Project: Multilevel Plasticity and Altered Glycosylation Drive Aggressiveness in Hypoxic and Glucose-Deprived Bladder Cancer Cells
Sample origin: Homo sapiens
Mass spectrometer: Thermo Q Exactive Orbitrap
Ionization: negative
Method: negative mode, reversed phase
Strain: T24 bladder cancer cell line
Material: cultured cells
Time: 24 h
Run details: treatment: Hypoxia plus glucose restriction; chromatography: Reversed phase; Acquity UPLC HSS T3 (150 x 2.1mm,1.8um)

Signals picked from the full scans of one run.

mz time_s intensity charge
148.942 233 8.6e4 -
226.981 233 8.6e4 -
178.924 233 8.4e4 -
134.914 233 7.5e4 -
187.854 233 7.5e4 -
328.837 233 6.3e4 -
252.947 235 6.1e5 -
147.941 235 1.8e5 -
169.887 235 6.7e4 -
342.845 236 3.3e5 -
284.919 236 1.4e5 -
178.970 236 1.1e5 -
242.876 236 9.9e4 -
305.918 236 8.5e4 -
309.869 236 6.9e4 -
185.118 237 4.4e5 -
376.814 237 1.3e5 -
343.822 237 1.3e5 -
242.917 237 1.1e5 -
75.008 237 7.2e4 -
121.906 237 6.8e4 -
332.862 237 6.8e4 -
236.097 239 2.5e5 -
297.839 239 1.7e5 -
296.949 239 8.9e4 -
212.958 239 7.1e4 -
387.843 239 7.1e4 -
222.914 240 5.7e5 -
200.965 240 3.7e5 -
388.875 240 2.5e5 -
297.828 240 2.4e5 -
272.884 240 1.4e5 -
214.891 240 1.2e5 -
178.986 240 1.1e5 -
137.035 240 1.0e5 -
311.871 240 1.0e5 -
315.806 240 8.3e4 -
187.869 240 7.4e4 -
224.951 240 7.2e4 -
176.969 240 6.7e4 -
